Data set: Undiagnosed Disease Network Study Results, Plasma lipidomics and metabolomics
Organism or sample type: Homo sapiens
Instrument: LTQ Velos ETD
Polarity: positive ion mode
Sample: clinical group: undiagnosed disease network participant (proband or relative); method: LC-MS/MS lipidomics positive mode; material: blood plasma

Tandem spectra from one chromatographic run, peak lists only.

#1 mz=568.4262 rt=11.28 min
tall | 338.2557; 476.3176; 550.4609; 551.3738
medium | 311.2988; 312.3086; 430.2913; 549.8423
short | 123.0721; 145.1248; 175.1946; 185.1210; 187.1319; 197.1473; 209.0976; 277.1849; 283.2125; 313.2535; 337.2757; 429.2795; 458.3953; 535.3251

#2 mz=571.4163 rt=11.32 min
tall | 571.4237
medium | 562.9968
short | 273.3416; 341.3867; 371.1930; 372.2413; 413.3231; 477.5297; 478.4179; 479.3363; 511.1028; 513.2808; 553.4010; 554.3575

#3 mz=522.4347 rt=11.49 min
tall | 505.4296
medium | 311.3398; 504.8075
short | 503.6465

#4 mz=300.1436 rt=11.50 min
tall | 258.8714; 283.2618
medium | 81.1024; 95.0106; 139.1761; 151.0901; 173.2132; 200.0450; 214.9978; 239.9446; 242.2709; 245.0046; 252.0964; 258.0538; 282.2101
short | 141.9734; 175.0675; 189.0794; 237.7459; 241.1738

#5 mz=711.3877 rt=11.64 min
tall | 353.1868; 391.1055; 447.1686; 653.3356
medium | 117.0098; 122.8499; 189.8458; 245.0943; 383.1974; 417.1602; 423.2785; 626.4249
short | 100.1340; 125.0359; 160.8021; 183.0155; 189.9347; 203.1684; 268.1024; 659.2618; 662.8898

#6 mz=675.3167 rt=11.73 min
tall | 675.3253
short | 323.0945; 609.0247; 615.1996; 645.3281; 646.2786; 657.4628; 658.4440

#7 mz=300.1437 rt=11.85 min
tall | 240.0803; 259.0282; 283.0035
medium | 199.7673; 223.1725; 241.1118; 242.1271; 256.2740; 265.1574
short | 160.1583; 169.1876; 190.1804; 198.2502; 207.9983; 281.2794

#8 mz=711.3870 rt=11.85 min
tall | 133.0855; 454.2921; 457.2322; 458.2343; 626.4202
medium | 113.9722; 119.9069; 203.8599; 455.2976; 472.0871; 528.5500; 579.4070; 603.8370; 668.2017; 703.3246

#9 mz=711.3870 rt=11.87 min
tall | 457.3840; 626.1682; 653.3544; 693.3055; 694.2728; 702.8531
medium | 265.1939; 327.1807; 341.4041; 385.2991; 454.3378; 458.2589; 459.3956; 535.4240; 623.4917; 629.1142; 635.2175; 651.3323; 652.4583; 666.9103; 667.7628; 692.2579

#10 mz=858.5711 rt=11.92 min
tall | 772.8206; 776.2637; 798.3882; 800.4334; 802.5607; 814.9132; 840.7206; 858.5820
medium | 389.7960; 534.7761; 616.0440; 640.2774; 673.2184; 740.1159; 760.4943; 770.4371; 777.1304; 799.5472; 816.2006; 841.7031; 849.2388; 849.9511

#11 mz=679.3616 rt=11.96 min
tall | 619.4790; 661.5471; 662.4992
medium | 597.2407; 621.3517
short | 309.1607; 437.3949; 468.0278; 527.8863; 531.4355; 535.2814; 552.8562; 566.5449; 573.5292; 585.6454; 618.0594; 620.7131; 628.1697; 635.6779; 641.4204; 644.0875; 668.0447

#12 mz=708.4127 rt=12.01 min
tall | 621.3143; 622.2985
medium | 184.1144; 376.4641; 524.7762; 584.7719; 626.5043; 649.9694; 668.1830; 690.4847; 691.4602; 697.2986
short | 233.8379; 463.1479; 477.1139; 503.0799; 545.4612; 623.0389; 629.8721; 648.4235; 663.2512; 689.3369

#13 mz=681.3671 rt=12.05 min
tall | 622.3196; 639.4431; 673.1015
medium | 500.7719; 546.9594; 621.3501; 623.2889; 625.1758; 663.7489; 672.0601
short | 309.3593; 377.8473; 442.4465; 504.2566; 554.1376; 561.5270; 565.4032; 580.0345; 595.6037; 598.3340; 637.1089; 651.3846

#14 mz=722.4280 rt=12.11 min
tall | 705.5750
medium | 184.0842; 335.2416; 621.4160; 640.5039; 661.4003; 662.2041; 663.3681; 665.3379; 704.9637
short | 451.3532; 457.9005; 511.5401; 541.5499; 620.4404; 623.3132; 624.5275; 639.2482; 664.2766; 680.2908; 681.2017; 707.7020

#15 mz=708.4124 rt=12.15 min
tall | 621.3361; 622.3458; 648.5887; 691.5881
medium | 191.1273; 209.0979; 423.0466; 485.7100; 509.4046; 561.1081; 623.4109; 626.4084; 627.0264; 650.1696; 672.5872; 690.7380; 699.8652
short | 175.0019; 567.4313

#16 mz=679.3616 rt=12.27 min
tall | 661.6962; 662.5669
medium | 262.9228; 309.2526; 397.1915; 437.2784; 536.5467; 594.2661; 609.5163; 620.2549; 635.3250; 652.9874; 653.8739
short | 336.3754; 423.3431; 529.5209; 539.0902; 545.5840; 596.6121; 621.3394; 644.0756; 670.1357

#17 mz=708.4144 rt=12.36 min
tall | 622.2554; 626.5458; 648.0847; 690.5922; 691.5063
medium | 507.2995; 545.0560; 549.5101; 587.5312; 591.1214; 605.3846; 607.0025; 616.0475; 623.0651; 625.7388; 632.4425; 649.2909; 650.4933; 663.7731; 664.7028; 667.5862; 689.7393

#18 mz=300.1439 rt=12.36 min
tall | 202.2386; 235.2614; 240.2104; 245.2073; 254.3173; 264.2212; 272.0727; 281.2279; 282.3071; 283.3362
medium | 115.0945; 118.0512; 130.1037; 164.1778; 189.2146; 210.2585; 228.8583; 244.2737; 256.1319; 256.9722; 258.9782; 272.9550

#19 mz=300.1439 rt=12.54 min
tall | 282.1028; 283.2414; 300.1445
medium | 204.9518; 239.2699; 239.9666; 243.0883
short | 155.1748; 163.1758; 180.0099; 185.1586; 187.9250; 200.2519; 201.0097; 214.9949; 218.1682; 241.0862; 254.2089; 259.0658; 264.3152; 270.0163; 280.2613

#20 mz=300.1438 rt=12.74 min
tall | 239.2426; 240.1324; 241.2249; 282.3052
medium | 137.1312; 157.1357; 163.0188; 176.0255; 183.0802; 210.2515; 217.0915; 242.1141; 254.1064; 258.9635; 262.0921; 264.0486; 272.1851
short | 188.9162; 237.9418

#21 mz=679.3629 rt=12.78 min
tall | 661.3492; 662.4352
medium | 487.9793; 597.4725; 618.6260; 619.5410; 621.3710
short | 309.2709; 468.4258; 496.8080; 533.2572; 534.3588; 574.4345; 577.4702; 579.6235; 594.1803; 596.6713; 620.6717; 623.4600; 642.6020; 643.4191; 670.8610

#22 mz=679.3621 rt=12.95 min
tall | 661.3292; 662.4375
medium | 596.8392; 597.4669; 619.1853; 621.3264
short | 177.1495; 309.3533; 310.1282; 488.3380; 503.3438; 514.9821; 547.3787; 555.3038; 594.0480; 594.8941; 617.2222; 618.5447; 619.8608; 634.7939; 643.4945; 644.4465

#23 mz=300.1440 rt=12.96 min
tall | 243.1085; 258.9266; 282.2471; 283.3320
medium | 89.0274; 138.0880; 168.0390; 173.1897; 212.1698; 240.2106; 242.0126; 256.0882; 277.0325
short | 218.9118

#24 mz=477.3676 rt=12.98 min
tall | 459.4693; 460.2720
medium | 167.9402; 197.1546; 293.1304; 301.1567; 309.2612; 325.7946; 357.3876; 359.1770; 393.0443; 395.1039; 401.0701; 416.8780; 418.1873; 418.9933; 434.0614; 436.8474; 445.2679; 458.7026; 468.3418; 469.3693

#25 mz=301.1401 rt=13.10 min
tall | 301.1442
short | 300.9948; 301.0438; 301.0605; 301.0771; 301.0895; 301.2025; 301.2639

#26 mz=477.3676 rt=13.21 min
tall | 101.0098; 104.9926; 128.9532; 130.9458; 133.0860; 134.9759; 164.9207; 167.9930; 170.1117; 200.9972; 203.8518; 216.1531; 243.9873; 277.2150; 301.2141; 357.1454; 447.2712; 460.1885

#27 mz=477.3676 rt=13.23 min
tall | 417.1328; 459.4341; 460.2646
medium | 167.8998; 326.2479; 357.0517; 360.7758; 370.9108; 395.0702; 395.8890; 418.0208; 419.0255; 419.9313; 441.3408; 445.3237
short | 137.1265; 301.3086; 375.2204; 391.9772; 401.1693; 435.0756; 468.8544

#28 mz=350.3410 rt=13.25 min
tall | 86.0986; 171.1035; 218.1366
medium | 112.0791; 143.0851; 168.1721; 182.2119; 196.1688; 332.3138
short | 144.1136; 154.0755; 238.2871; 247.2571; 252.2871

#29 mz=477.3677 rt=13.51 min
tall | 128.9534; 133.0855; 164.9206; 167.9931; 277.2162; 309.2397; 357.1465; 416.7689; 465.0320
medium | 169.9887; 203.2428; 225.1261; 317.7831; 367.2150; 369.0204; 378.8997

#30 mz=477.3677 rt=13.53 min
tall | 459.1927; 460.2786
medium | 168.0139; 239.1893; 389.3336; 392.9455; 395.2426; 402.0478; 403.2668; 407.3538; 417.0891; 418.1000; 419.1213; 441.4409; 445.2102; 469.1045
short | 165.0184; 267.1988; 346.2564; 391.6922; 433.2701; 436.0703
